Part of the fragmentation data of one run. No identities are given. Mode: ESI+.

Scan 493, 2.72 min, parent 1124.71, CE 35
1106.58/333
1096.64/52
1067.66/29
1066.66/999
1066.03/326
1038.64/39
995.61/83
994.94/25
949.54/21
864.52/25

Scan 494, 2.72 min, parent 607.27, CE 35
575.19/32
396.15/69
395.19/999
363.13/92

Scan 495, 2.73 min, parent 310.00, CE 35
282.10/999
281.10/104
267.92/594
247.03/89
246.05/565
245.03/131
244.08/299
240.05/28
225.07/24
211.09/31
210.18/34
209.14/72
208.14/62
204.07/189
202.04/113
180.12/23
177.04/67
175.10/26

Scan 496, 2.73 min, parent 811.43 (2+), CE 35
1222.59/76
1221.53/88
1165.57/178
1164.54/215
1066.49/86
1065.45/112
801.85/103
793.98/74
793.18/111
788.80/75
788.03/285
736.99/999
736.28/862
728.12/75
722.63/255
680.91/171
680.05/725
666.01/204

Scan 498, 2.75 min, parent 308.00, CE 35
280.08/999
265.93/565
245.05/112
244.09/860
238.00/27
223.10/26
209.19/76
208.17/90
202.01/284
180.02/28
175.14/89

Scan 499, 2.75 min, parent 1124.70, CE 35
1106.66/271
1105.85/65
1096.66/38
1066.62/999
1065.80/362
1062.72/23
1038.61/45
995.60/85
994.67/21
864.52/23

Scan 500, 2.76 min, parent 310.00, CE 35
282.07/999
281.46/170
267.96/613
247.14/76
246.07/555
245.15/122
244.09/281
239.92/36
225.07/29
218.03/29
210.18/47
209.12/91
208.11/36
204.07/181
203.38/29
202.01/92
177.09/48
175.09/41

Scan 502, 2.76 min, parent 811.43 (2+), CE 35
1222.62/87
1221.53/101
1166.53/54
1165.54/202
1164.50/213
1066.43/72
1065.40/115
802.03/51
794.00/67
793.18/109
788.08/266
736.98/999
736.34/840
722.60/184
680.96/125
680.08/835
666.49/140
665.82/119

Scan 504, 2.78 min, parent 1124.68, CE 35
1106.59/279
1105.56/161
1096.67/36
1095.81/30
1066.57/999
1065.66/690
1038.65/40
1037.71/27
995.63/69
994.68/60
864.57/23

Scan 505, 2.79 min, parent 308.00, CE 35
279.97/999
266.00/518
245.13/124
244.03/854
238.02/31
223.08/21
216.15/24
209.04/86
208.08/53
202.05/283
180.12/31
175.04/85

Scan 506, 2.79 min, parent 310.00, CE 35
282.01/999
281.14/113
267.91/603
247.10/84
246.10/612
245.25/138
244.06/305
240.03/30
211.21/31
210.14/34
209.16/69
208.14/59
204.08/200
203.18/20
202.01/99
177.17/63
175.04/37

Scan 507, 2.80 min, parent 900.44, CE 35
886.43/986
883.03/384
873.00/218
871.42/291
868.00/346
840.28/999
838.73/96
833.10/406
832.49/563
825.92/275
739.44/265
715.74/338
691.41/233
633.00/129
610.43/92
605.25/771
599.59/259
576.35/204

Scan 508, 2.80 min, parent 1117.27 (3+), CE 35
987.72/517
939.78/823
812.48/884
680.34/220
666.26/295
487.18/270
340.57/999

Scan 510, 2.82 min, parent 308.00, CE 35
279.96/999
265.88/560
245.12/131
244.06/826
238.02/31
223.07/20
216.13/26
209.19/89
208.11/86
202.07/256
180.10/37
174.99/100

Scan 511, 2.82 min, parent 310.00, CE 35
282.07/999
281.02/94
267.97/530
267.07/43
247.01/88
246.05/634
245.06/122
244.06/335
225.01/27
211.18/24
210.06/31
209.13/70
208.14/56
203.95/158
202.00/103
180.22/23
177.11/59
175.13/26

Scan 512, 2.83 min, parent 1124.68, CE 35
1106.58/226
1105.59/215
1096.64/29
1095.65/35
1066.60/803
1065.69/999
1038.66/38
1037.62/37
995.61/61
994.60/78
898.57/21
863.45/28

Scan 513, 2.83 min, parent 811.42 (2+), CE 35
1222.52/66
1166.60/35
1165.52/165
1164.52/84
1066.45/47
1065.41/48
793.98/59
793.22/61
788.39/163
737.51/173
736.74/999
728.03/33
722.84/161
681.45/33
680.83/113
680.10/434
666.97/52
666.04/78

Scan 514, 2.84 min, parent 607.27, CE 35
575.19/22
396.19/64
395.17/999
363.22/94

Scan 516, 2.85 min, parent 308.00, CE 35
280.00/999
265.94/554
245.03/121
244.04/851
237.99/23
222.97/25
215.94/24
209.08/77
208.10/80
202.13/253
180.24/29
175.13/73

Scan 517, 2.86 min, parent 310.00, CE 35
282.01/999
281.03/73
267.97/546
247.18/86
246.09/548
245.18/118
244.02/261
239.97/29
211.19/31
210.10/32
209.14/74
208.13/48
204.06/172
203.07/20
202.00/98
180.12/22
177.14/52
175.18/36

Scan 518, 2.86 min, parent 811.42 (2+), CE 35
1223.62/30
1222.50/48
1221.55/44
1166.54/41
1165.47/119
1164.36/49
1066.55/50
1065.49/30
802.08/43
793.62/93
788.48/200
736.92/999
727.95/47
722.85/74
681.41/37
680.79/110
680.19/345
666.30/143

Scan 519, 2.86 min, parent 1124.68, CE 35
1106.57/237
1105.58/149
1096.63/38
1095.60/27
1066.61/999
1065.64/641
1062.68/21
1038.65/42
1037.59/25
995.60/80
994.58/50
864.58/21
863.44/22

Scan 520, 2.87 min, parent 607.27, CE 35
575.29/30
396.30/57
395.18/999
363.19/104

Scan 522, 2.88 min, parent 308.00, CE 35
279.98/999
265.95/509
245.04/129
244.07/866
237.98/29
222.99/26
216.11/25
209.20/87
208.15/76
202.03/264
180.17/35
175.04/80

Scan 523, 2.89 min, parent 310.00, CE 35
282.05/999
281.29/162
267.94/652
247.21/81
246.11/628
245.15/132
244.05/318
239.92/38
211.16/33
210.09/47
209.14/80
208.17/52
204.02/194
203.26/30
202.07/110
180.15/24
176.94/48
175.01/44

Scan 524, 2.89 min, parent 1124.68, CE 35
1106.61/251
1105.65/146
1096.70/43
1095.65/25
1066.61/999
1065.56/659
1038.61/41
1037.61/29
995.62/79
994.56/53
864.57/21

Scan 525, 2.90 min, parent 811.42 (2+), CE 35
1222.55/45
1221.52/67
1165.52/109
1164.50/132
1066.49/43
1065.48/69
994.41/43
801.69/58
794.02/42
793.18/81
788.10/212
737.39/146
736.58/999
727.55/36
722.59/126
680.54/310
679.75/249
666.06/151

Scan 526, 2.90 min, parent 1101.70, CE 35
1083.56/213
1073.57/42
1043.38/195
988.43/33
970.47/73
892.27/80
891.31/65
665.21/999
647.40/233
646.77/35
632.16/39
607.21/140
536.37/33
514.25/32
504.24/38
486.15/62
485.18/194
339.03/48

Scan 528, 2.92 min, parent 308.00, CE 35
279.98/999
266.03/556
245.14/108
244.03/911
238.05/28
223.00/28
216.21/31
209.19/78
208.14/85
202.05/267
180.23/27
175.01/80

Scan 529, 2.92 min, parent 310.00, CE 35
281.94/999
267.87/547
247.05/77
246.05/522
245.23/124
244.06/289
240.03/22
211.16/33
210.13/34
209.07/72
208.08/45
204.04/189
202.01/84
177.14/55
175.14/31

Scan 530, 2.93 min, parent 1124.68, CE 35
1106.64/252
1105.61/183
1096.60/38
1095.62/27
1066.58/999
1065.66/796
1038.65/40
1037.61/32
995.64/72
994.62/64
863.44/24

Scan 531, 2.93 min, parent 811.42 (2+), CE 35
1222.63/43
1221.64/55
1166.46/37
1165.56/106
1164.54/145
1066.50/45
1065.40/81
801.64/62
793.56/70
788.97/47
788.10/190
737.55/161
736.59/999
722.63/133
680.45/369
679.71/235
666.45/92
665.72/61

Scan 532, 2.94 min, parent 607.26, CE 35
575.21/30
396.16/68
395.21/999
363.23/81

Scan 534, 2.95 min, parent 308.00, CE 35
280.06/999
265.92/516
245.17/124
244.10/885
238.02/28
216.07/29
209.13/94
208.11/80
202.00/280
180.22/34
175.10/96

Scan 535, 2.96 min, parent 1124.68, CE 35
1106.65/338
1106.03/41
1096.65/49
1067.64/22
1066.63/999
1066.02/492
1038.60/55
995.56/93
994.64/24
899.56/20
864.43/35

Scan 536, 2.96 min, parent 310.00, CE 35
281.96/999
281.19/158
267.93/640
247.14/89
246.07/632
245.13/144
244.04/342
240.01/32
211.15/36
210.11/38
209.08/69
208.11/46
204.06/208
203.08/22
202.03/113
177.14/57
175.05/29

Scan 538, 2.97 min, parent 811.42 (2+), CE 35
1222.57/56
1221.55/47
1165.57/92
1164.55/164
1066.41/41
1065.41/72
994.38/40
801.71/72
793.23/59
788.52/113
787.82/109
737.42/188
736.56/999
727.94/59
722.62/135
680.97/82
680.04/473
666.03/133

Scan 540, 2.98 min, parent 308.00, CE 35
279.97/999
265.97/534
245.15/123
244.08/857
215.95/24
209.13/94
208.13/63
202.04/261
179.99/25
175.06/83

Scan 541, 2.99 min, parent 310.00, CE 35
281.99/999
267.90/520
247.06/83
246.07/536
245.17/121
244.06/295
240.05/24
210.17/29
209.12/55
208.10/45
203.99/174
203.12/22
202.14/91
177.18/58
175.02/29

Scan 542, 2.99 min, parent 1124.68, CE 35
1106.63/261
1105.65/94
1096.61/38
1066.60/999
1065.64/435
1038.59/37
995.62/88
994.45/33

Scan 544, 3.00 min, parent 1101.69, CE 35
1083.60/388
1073.48/40
1043.36/145
988.27/31
970.40/91
892.42/41
891.36/79
665.33/999
647.21/314
607.26/105
598.28/23
536.26/33
514.26/25
504.30/58
486.13/75
485.15/203
391.24/33
339.14/51

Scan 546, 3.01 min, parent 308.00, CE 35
279.96/999
266.01/568
245.13/135
244.05/912
238.08/26
222.97/32
216.12/23
209.16/97
208.10/73
202.10/302
180.21/31
175.03/88

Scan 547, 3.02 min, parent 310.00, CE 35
282.05/999
281.18/134
267.94/596
267.29/51
247.04/87
246.05/626
245.08/105
244.06/315
211.12/38
210.05/33
209.16/74
208.23/47
204.08/196
203.13/26
201.99/123
180.14/25
177.11/52
175.06/26

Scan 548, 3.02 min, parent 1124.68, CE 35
1106.64/270
1105.74/44
1096.67/45
1067.64/28
1066.62/999
1065.80/326
1038.68/43
995.67/77
994.68/22
864.52/25

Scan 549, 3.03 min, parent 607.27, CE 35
575.17/25
396.21/44
395.16/999
363.22/83

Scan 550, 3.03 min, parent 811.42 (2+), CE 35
1222.56/56
1221.56/50
1166.52/44
1165.47/118
1164.52/139
1066.45/51
1065.46/53
801.70/64
793.58/88
788.48/165
787.77/82
737.44/197
736.62/999
722.97/80
722.33/68
680.79/93
680.07/500
666.11/130

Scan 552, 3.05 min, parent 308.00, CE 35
280.00/999
265.91/593
245.12/137
244.02/914
238.00/36
209.16/73
208.05/76
202.07/281
175.17/71

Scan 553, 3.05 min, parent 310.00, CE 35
281.92/999
267.92/494
267.28/70
247.15/85
246.03/520
245.05/117
244.02/288
240.11/25
225.00/24
211.16/29
210.15/34
209.12/49
208.19/55
204.10/175
203.34/21
202.08/85
176.98/44
175.12/27

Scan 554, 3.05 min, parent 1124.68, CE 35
1106.61/238
1105.77/61
1096.66/30
1066.65/999
1065.73/378
1038.63/49
995.51/67
994.60/24

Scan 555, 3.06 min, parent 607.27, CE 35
575.17/29
396.20/55
395.17/999
363.18/87

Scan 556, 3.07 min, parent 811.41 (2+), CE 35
1222.51/47
1221.55/58
1166.52/39
1165.47/108
1164.49/141
1066.50/51
1065.44/68
801.87/84
794.00/46
793.26/91
788.12/189
737.45/181
736.59/999
722.65/118
680.46/331
679.73/218
666.50/86
665.83/74

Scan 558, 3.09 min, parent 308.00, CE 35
280.02/999
265.98/568
245.08/129
244.04/897
238.12/27
223.10/21
216.13/25
209.15/96
208.11/82
202.10/293
180.19/39
175.05/103

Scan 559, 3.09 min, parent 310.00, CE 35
281.93/999
280.48/24
267.95/463
267.26/56
247.08/73
246.09/531
245.16/125
244.04/278
240.02/25
225.08/21
211.19/24
210.15/36
209.17/52
208.17/47
204.00/160
202.05/92
177.14/46
175.15/25

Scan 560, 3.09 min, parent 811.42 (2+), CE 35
1221.54/53
1165.58/106
1164.49/184
1066.40/46
1065.44/66
994.44/42
801.61/62
793.92/42
793.13/80
788.08/210
737.44/177
736.55/999
723.48/40
722.61/133
680.90/61
680.08/511
666.50/88
665.75/89

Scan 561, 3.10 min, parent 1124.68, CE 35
1106.68/248
1106.01/49
1096.61/40
1067.49/23
1066.59/999
1065.77/206
1038.66/43
995.58/73
899.56/21
864.53/21

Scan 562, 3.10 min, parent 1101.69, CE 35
1083.57/295
1043.41/138
988.52/54
970.56/76
892.40/62
891.18/76
873.53/32
859.40/38
665.20/999
647.24/306
619.29/42
607.34/110
504.25/45
486.31/74
485.29/179
391.17/46
372.15/36
339.25/67

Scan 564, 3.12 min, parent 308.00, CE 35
280.03/999
265.95/603
245.05/149
244.02/839
238.07/25
223.14/30
209.10/94
208.05/73
202.10/312
180.24/39
175.09/89

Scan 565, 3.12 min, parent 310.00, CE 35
281.91/999
267.86/551
247.05/86
246.08/550
245.17/106
244.05/279
240.12/24
224.98/23
211.08/31
210.14/29
209.15/58
208.17/39
204.01/194
202.02/103
177.26/45
175.04/24

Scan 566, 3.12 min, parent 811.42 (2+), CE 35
1222.53/53
1221.52/57
1165.57/120
1164.51/154
1066.48/40
1065.43/75
801.96/51
793.21/53
788.83/56
788.09/192
737.43/174
736.54/999
727.70/45
723.01/92
722.32/50
680.86/92
680.02/451
666.06/126

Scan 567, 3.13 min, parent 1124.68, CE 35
1106.63/248
1105.79/67
1096.61/36
1066.64/999
1065.78/316
1038.66/43
995.64/73
994.77/38

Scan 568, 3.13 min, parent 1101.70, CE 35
1083.55/259
1043.42/157
970.57/74
892.38/41
891.41/55
834.27/31
745.32/35
665.22/999
647.22/357
637.38/37
632.31/44
607.22/114
598.19/30
514.12/29
504.30/85
486.19/81
485.17/169
339.29/68

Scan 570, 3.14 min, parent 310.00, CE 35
282.02/999
281.16/96
267.91/559
247.09/71
246.13/567
245.23/134
244.08/310
240.06/29
225.15/23
211.19/30
210.09/32
209.13/55
208.16/58
204.09/182
202.01/107
177.15/58
175.06/26

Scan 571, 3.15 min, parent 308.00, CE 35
279.93/999
265.94/540
245.10/135
244.04/912
240.04/26
238.05/49
216.12/33
209.19/96
208.07/45
201.97/305
180.23/30
175.07/96

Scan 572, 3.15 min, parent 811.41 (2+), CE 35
1222.58/46
1221.67/59
1165.52/153
1164.46/112
1066.49/61
1065.47/40
801.98/59
794.01/57
793.16/54
788.96/61
788.22/182
737.45/197
736.66/999
727.68/48
722.67/137
680.45/393
679.74/229
666.21/145

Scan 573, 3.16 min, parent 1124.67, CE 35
1106.65/259
1105.64/147
1096.70/37
1095.68/22
1066.56/999
1065.57/528
1038.65/48
1037.59/23
995.56/73
994.55/41
863.59/25

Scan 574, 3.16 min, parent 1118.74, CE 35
1059.01/999
583.22/498

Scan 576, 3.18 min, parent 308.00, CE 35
280.07/999
265.96/575
245.17/116
244.08/891
237.96/27
216.13/30
209.12/95
208.27/86
202.08/319
180.14/43
175.04/81

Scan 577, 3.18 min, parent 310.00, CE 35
282.01/999
281.16/101
267.96/594
247.11/87
246.11/632
245.13/129
244.10/295
240.05/25
225.07/26
211.27/31
210.19/43
209.16/73
208.09/48
204.07/194
203.08/31
202.01/111
177.13/59
175.01/27

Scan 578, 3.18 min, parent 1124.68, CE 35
1106.61/267
1105.64/149
1096.58/43
1095.61/21
1066.60/999
1065.66/677
1038.59/46
1037.55/25
995.58/72
994.57/56
863.50/22

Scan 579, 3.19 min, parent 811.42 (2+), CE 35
1222.51/99
1221.50/44
1166.60/51
1165.49/196
1164.52/75
1066.59/85
1065.42/46
995.39/45
793.55/80
788.37/225
737.48/324
736.67/999
728.14/53
722.94/216
680.49/556
679.77/135
666.87/51
666.17/134

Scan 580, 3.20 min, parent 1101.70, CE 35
1083.63/290
1043.31/109
970.48/31
892.27/67
891.35/67
745.14/34
665.22/999
647.21/423
632.21/48
607.32/72
536.29/26
514.11/36
504.15/46
486.32/51
485.29/147
391.36/50
372.23/32
339.06/73

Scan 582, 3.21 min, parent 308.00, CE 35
279.94/999
265.91/500
245.11/122
244.04/851
238.02/28
209.18/92
208.10/69
202.01/269
180.22/33
175.02/94

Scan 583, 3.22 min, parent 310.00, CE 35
281.87/999
267.97/523
247.14/77
246.04/588
245.09/96
244.12/278
240.02/27
225.03/25
211.17/28
210.11/35
209.13/64
208.10/53
204.11/159
203.14/21
201.99/97
180.15/20
177.13/48
175.11/30

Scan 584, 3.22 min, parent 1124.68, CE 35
1106.64/245
1105.75/42
1096.81/27
1066.59/999
1065.75/217
1038.70/38
995.60/65
864.49/25

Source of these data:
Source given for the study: Arabidopsis thaliana
Acquired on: LTQ-FT (Thermo Fisher Scientific)
This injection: isolate: KDRI2022_SE20_AT0001; genotype: wild-type; organism: Arabidopsis thaliana; tissue: leaf
Study: Arabidopsis thaliana leaf metabolite analysis for a software test
